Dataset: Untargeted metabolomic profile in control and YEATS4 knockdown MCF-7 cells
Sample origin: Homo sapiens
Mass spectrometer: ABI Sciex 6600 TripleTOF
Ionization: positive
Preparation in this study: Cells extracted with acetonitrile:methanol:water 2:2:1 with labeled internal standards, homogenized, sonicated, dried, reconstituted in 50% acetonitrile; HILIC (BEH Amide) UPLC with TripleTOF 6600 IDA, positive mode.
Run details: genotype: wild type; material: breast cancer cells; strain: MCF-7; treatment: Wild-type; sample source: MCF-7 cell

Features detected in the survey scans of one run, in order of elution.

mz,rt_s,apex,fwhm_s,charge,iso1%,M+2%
715.648,305,1.7e3,9,-,-,-
976.580,305,1.7e3,3,-,-,-
816.604,305,1.7e3,9,-,-,-
595.702,305,1.7e3,8,-,-,-
617.389,305,1.7e3,4,-,-,-
596.703,305,1.7e3,9,1,49,-
727.667,305,1.6e3,3,-,-,-
716.647,305,1.6e3,9,-,-,-
827.628,305,1.6e3,2,1,44,-
916.570,305,1.5e3,8,-,-,-
796.627,305,1.5e3,9,1,74,-
1076.535,305,1.4e3,3,-,-,-
627.705,305,1.4e3,9,-,-,-
580.722,305,1.4e3,9,-,-,-
160.906,306,5.5e3,16,-,-,-
86.911,306,1.7e3,8,-,-,-
252.928,306,1.7e3,14,-,-,-
214.137,307,2.8e3,7,-,-,-
236.896,307,1.7e3,7,-,-,-
292.864,307,1.4e3,6,-,-,-
849.338,307,1.3e3,3,2,91,-
218.147,308,9.5e3,4,1,11,-
192.108,308,1.7e3,4,-,-,-
204.131,309,8.0e3,16,-,-,-
168.082,310,5.1e3,5,-,-,-
228.106,310,3.0e3,3,-,-,-
95.063,310,2.4e3,6,-,-,-
516.335,310,5.0e3,4,-,-,-
555.096,310,2.8e3,4,-,-,-
517.139,310,1.6e3,4,-,-,-
144.070,310,1.5e3,3,-,-,-
285.130,310,1.4e3,3,-,-,-
258.118,311,4.1e3,3,-,-,-
296.075,311,2.7e3,3,-,-,-
166.092,311,2.6e3,7,-,-,-
76.041,311,2.5e3,3,-,-,-
267.118,311,1.6e3,3,-,-,-
100.042,311,1.6e3,3,-,-,-
217.126,312,1.1e4,5,-,-,-
248.158,312,4.2e3,4,1,15,-
